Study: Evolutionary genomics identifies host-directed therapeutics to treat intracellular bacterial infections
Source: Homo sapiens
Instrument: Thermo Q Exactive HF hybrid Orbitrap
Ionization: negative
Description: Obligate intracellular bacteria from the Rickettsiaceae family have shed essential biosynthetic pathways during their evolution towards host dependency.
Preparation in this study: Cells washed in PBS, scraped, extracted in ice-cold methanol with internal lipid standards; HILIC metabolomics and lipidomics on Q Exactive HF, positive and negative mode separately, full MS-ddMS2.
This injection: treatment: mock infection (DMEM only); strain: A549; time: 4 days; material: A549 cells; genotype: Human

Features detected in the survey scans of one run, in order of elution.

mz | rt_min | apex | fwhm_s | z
245.0601 | 3.68 | 1.8e5 | 16 | -
218.9884 | 3.68 | 1.3e5 | 4 | -
319.0021 | 3.68 | 1.2e5 | 7 | -
286.9960 | 3.69 | 1.1e5 | 9 | -
135.0106 | 3.70 | 1.2e5 | 10 | -
199.0723 | 3.72 | 1.0e5 | 9 | -
321.0761 | 3.72 | 5.4e5 | 17 | 1
89.2615 | 3.72 | 1.5e5 | 5 | -
113.0078 | 3.72 | 1.4e5 | 13 | -
186.9969 | 3.72 | 1.2e5 | 5 | -
232.0479 | 3.73 | 4.7e5 | 14 | -
406.0748 | 3.73 | 2.2e5 | 10 | -
343.0579 | 3.73 | 1.6e5 | 4 | -
187.0495 | 3.74 | 1.7e5 | 5 | -
188.9979 | 3.74 | 1.0e5 | 8 | -
425.0502 | 3.75 | 1.7e5 | 6 | -
345.0374 | 3.75 | 1.7e5 | 10 | -
198.0600 | 3.75 | 1.4e5 | 6 | -
267.0211 | 3.76 | 1.1e6 | 15 | 1
391.8862 | 3.76 | 1.7e5 | 2 | -
233.0398 | 3.76 | 1.3e5 | 13 | -
289.0030 | 3.77 | 2.3e5 | 5 | -
244.9854 | 3.77 | 1.3e5 | 18 | -
356.9173 | 3.77 | 1.0e5 | 10 | -
326.9888 | 3.77 | 1.2e5 | 10 | -
229.0333 | 3.78 | 3.8e5 | 5 | -
133.0142 | 3.79 | 1.2e5 | 18 | -
115.0037 | 3.79 | 9.9e4 | 2 | -
294.0403 | 3.80 | 6.1e5 | 13 | 1
463.0966 | 3.80 | 2.6e5 | 9 | -
241.0105 | 3.80 | 2.6e5 | 60 | -
316.0219 | 3.80 | 1.6e5 | 13 | -
193.8155 | 3.80 | 1.5e5 | 34 | -
345.9689 | 3.81 | 1.0e5 | 13 | -
350.0745 | 3.82 | 1.4e5 | 6 | -
264.9915 | 3.82 | 1.1e5 | 9 | -
367.0029 | 3.82 | 1.0e5 | 17 | -
117.0135 | 3.83 | 5.7e5 | 5 | -
334.8647 | 3.83 | 3.9e5 | 27 | -
393.8830 | 3.83 | 1.3e5 | 12 | -
96.9600 | 3.83 | 1.2e5 | 7 | -
146.9873 | 3.83 | 1.1e5 | 24 | -
371.0529 | 3.84 | 3.2e5 | 7 | -
258.0313 | 3.84 | 2.4e5 | 9 | -
339.0083 | 3.84 | 1.2e5 | 21 | -
349.0711 | 3.85 | 9.2e5 | 8 | -
257.9474 | 3.85 | 2.2e5 | 12 | -
116.6633 | 3.85 | 2.2e5 | 5 | -
117.3768 | 3.85 | 2.0e5 | 7 | -
387.0266 | 3.85 | 1.8e5 | 14 | -
355.0199 | 3.85 | 1.5e5 | 17 | -
193.0869 | 3.85 | 1.3e5 | 20 | -
391.0017 | 3.85 | 1.1e5 | 9 | -
112.9634 | 3.86 | 1.7e5 | 14 | -
185.0066 | 3.86 | 2.4e5 | 12 | -
276.9917 | 3.86 | 2.0e5 | 20 | -
252.9941 | 3.86 | 1.0e5 | 16 | -
235.0458 | 3.87 | 4.6e5 | 6 | -
226.9948 | 3.87 | 3.7e5 | 18 | -
130.9925 | 3.87 | 3.3e5 | 35 | -
134.8651 | 3.87 | 2.4e5 | 15 | -
243.8810 | 3.87 | 2.0e5 | 9 | -
117.9996 | 3.87 | 1.4e5 | 5 | -
337.0293 | 3.87 | 1.4e5 | 8 | -
371.0147 | 3.87 | 9.9e4 | 10 | -
89.0078 | 3.88 | 6.6e5 | 2 | -
271.9630 | 3.88 | 1.9e5 | 6 | -
242.8919 | 3.88 | 1.8e5 | 7 | -
118.0465 | 3.88 | 1.8e5 | 7 | -
74.0328 | 3.88 | 1.7e5 | 8 | -
326.9888 | 3.88 | 1.3e5 | 6 | -
174.0771 | 3.88 | 1.3e5 | 7 | -
180.0148 | 3.88 | 1.1e5 | 6 | -
288.9653 | 3.88 | 9.2e5 | 8 | 1
232.9317 | 3.88 | 1.1e5 | 9 | -
216.9443 | 3.89 | 9.8e5 | 9 | -
336.8616 | 3.89 | 4.6e5 | 17 | -
273.0020 | 3.89 | 4.5e5 | 10 | -
231.0123 | 3.89 | 4.5e5 | 9 | -
281.8550 | 3.89 | 3.5e5 | 7 | -
194.9885 | 3.89 | 3.3e5 | 33 | -
287.9574 | 3.89 | 2.2e5 | 8 | -
118.9924 | 3.89 | 1.5e5 | 23 | -
405.0167 | 3.89 | 1.4e5 | 10 | -
310.9471 | 3.89 | 1.3e5 | 9 | -
259.9624 | 3.89 | 1.3e5 | 13 | -
406.9923 | 3.89 | 1.3e5 | 6 | -
222.9834 | 3.89 | 1.1e5 | 9 | -
73.0410 | 3.89 | 1.0e5 | 7 | -
176.0385 | 3.90 | 1.1e6 | 19 | -
201.9968 | 3.90 | 3.6e5 | 12 | -
176.9979 | 3.90 | 3.5e5 | 50 | -
241.8841 | 3.90 | 3.0e5 | 8 | -
291.0075 | 3.90 | 2.7e5 | 33 | -
308.9980 | 3.90 | 2.2e5 | 35 | -
208.9122 | 3.90 | 2.1e5 | 13 | -
113.0076 | 3.90 | 1.6e5 | 9 | -
277.8608 | 3.90 | 1.1e6 | 10 | -
279.8578 | 3.90 | 9.2e5 | 11 | -
91.0195 | 3.90 | 2.7e5 | 9 | -
122.0246 | 3.90 | 2.2e5 | 11 | -
273.0167 | 3.90 | 2.1e5 | 38 | -
307.0020 | 3.90 | 1.1e5 | 20 | -
158.8466 | 3.90 | 1.1e5 | 15 | -
301.0117 | 3.90 | 1.1e5 | 5 | -
333.0182 | 3.90 | 1.0e5 | 17 | -
206.9152 | 3.91 | 7.0e5 | 13 | -
187.8609 | 3.91 | 4.3e5 | 30 | -
128.9969 | 3.91 | 1.5e5 | 12 | -
271.0011 | 3.91 | 1.1e5 | 14 | -
244.8890 | 3.91 | 1.0e5 | 11 | -
174.9779 | 3.92 | 3.9e5 | 16 | -
373.0106 | 3.92 | 1.6e5 | 12 | -
223.0198 | 3.92 | 1.2e5 | 28 | -
136.8629 | 3.92 | 1.0e5 | 8 | -
199.8049 | 3.92 | 1.1e6 | 17 | -
351.0085 | 3.92 | 1.2e5 | 13 | -
88.0040 | 3.92 | 1.0e5 | 18 | -
260.9703 | 3.93 | 3.7e5 | 17 | -
233.1546 | 3.93 | 3.2e5 | 324 | -
162.9823 | 3.93 | 2.5e5 | 26 | -
323.0137 | 3.93 | 2.1e5 | 14 | -
338.8584 | 3.93 | 1.6e5 | 14 | -
189.0768 | 3.93 | 1.6e5 | 7 | -
201.8020 | 3.95 | 2.5e5 | 15 | -
160.0299 | 3.95 | 1.0e5 | 22 | -
115.9206 | 3.96 | 8.2e5 | 137 | -
319.0023 | 3.96 | 1.2e5 | 13 | -
229.0333 | 3.97 | 3.7e5 | 7 | 1
176.9748 | 3.97 | 1.7e5 | 6 | -
257.8193 | 3.97 | 5.4e5 | 17 | -
189.8580 | 3.97 | 3.1e5 | 18 | -
160.9354 | 3.97 | 1.2e5 | 15 | -
127.0011 | 3.99 | 1.4e5 | 5 | -
89.0097 | 4.01 | 7.7e5 | 5 | -
278.9808 | 4.02 | 1.1e5 | 10 | -
117.0435 | 4.03 | 2.4e5 | 2 | -
133.0313 | 4.03 | 1.9e5 | 17 | -
255.8222 | 4.04 | 5.8e5 | 16 | -
259.8161 | 4.04 | 2.2e5 | 14 | -
215.8862 | 4.04 | 1.8e5 | 15 | -
127.0011 | 4.06 | 1.3e5 | 5 | -
144.9593 | 4.06 | 1.0e5 | 20 | -
201.0380 | 4.06 | 3.4e5 | 11 | -
89.0384 | 4.06 | 1.9e5 | 3 | -
157.0117 | 4.08 | 3.6e5 | 17 | -
178.9203 | 4.08 | 2.3e5 | 12 | -
232.9754 | 4.08 | 1.9e5 | 12 | -
146.9830 | 4.08 | 1.8e5 | 11 | -
133.0505 | 4.08 | 1.1e5 | 8 | -
213.8892 | 4.08 | 2.5e5 | 21 | -
203.0496 | 4.08 | 2.4e5 | 27 | -
90.9881 | 4.09 | 2.2e5 | 5 | -
112.9631 | 4.09 | 1.6e5 | 6 | -
112.9646 | 4.10 | 1.1e5 | 5 | -
171.9469 | 4.11 | 2.7e5 | 22 | -
91.0201 | 4.11 | 2.4e5 | 4 | -
345.0375 | 4.11 | 2.0e5 | 10 | -
113.0082 | 4.11 | 1.5e5 | 10 | -
321.0762 | 4.12 | 1.3e5 | 12 | -
90.0278 | 4.14 | 1.0e6 | 11 | -
78.9189 | 4.15 | 1.2e6 | 2 | -
153.0669 | 4.17 | 7.6e5 | 11 | -
178.8152 | 4.17 | 1.4e5 | 16 | -
241.7580 | 4.17 | 1.2e6 | 15 | -
310.9708 | 4.18 | 9.2e5 | 8 | 1
312.9687 | 4.19 | 1.1e6 | 7 | 1
68.9957 | 4.19 | 5.6e5 | 59 | -
357.0618 | 4.19 | 3.6e5 | 11 | 1
243.7552 | 4.22 | 7.3e5 | 15 | -
208.7864 | 4.22 | 4.4e5 | 25 | -
299.7717 | 4.22 | 2.9e5 | 21 | -
245.7524 | 4.22 | 2.1e5 | 13 | -
239.7604 | 4.23 | 6.4e5 | 15 | -
257.8387 | 4.23 | 1.4e5 | 18 | -
80.9033 | 4.23 | 1.0e5 | 8 | -
283.7100 | 4.24 | 5.1e5 | 19 | -
235.9260 | 4.24 | 3.4e5 | 74 | -
204.7914 | 4.24 | 6.1e5 | 25 | -
163.8965 | 4.24 | 1.4e5 | 20 | -
165.8943 | 4.26 | 1.1e5 | 21 | -
206.7891 | 4.27 | 9.7e5 | 25 | 1
301.7692 | 4.27 | 4.1e5 | 22 | -
303.7665 | 4.27 | 2.0e5 | 21 | -
191.0136 | 4.27 | 1.0e5 | 26 | -
138.8753 | 4.28 | 1.1e5 | 18 | -
136.8774 | 4.28 | 1.1e5 | 16 | -
91.0199 | 4.29 | 2.4e5 | 3 | -
89.0281 | 4.30 | 1.2e5 | 5 | -
140.9861 | 4.33 | 2.5e5 | 59 | -
90.9878 | 4.33 | 2.3e5 | 7 | -
112.9879 | 4.33 | 1.4e5 | 4 | -
254.7340 | 4.36 | 2.3e5 | 19 | -
275.7600 | 4.38 | 1.9e5 | 11 | -
184.8228 | 4.38 | 2.7e5 | 17 | -
205.9008 | 4.38 | 1.3e5 | 14 | -
285.7077 | 4.39 | 1.2e6 | 19 | -
248.7410 | 4.39 | 7.5e5 | 16 | -
289.7027 | 4.39 | 3.7e5 | 19 | -
218.8961 | 4.39 | 1.8e5 | 10 | -
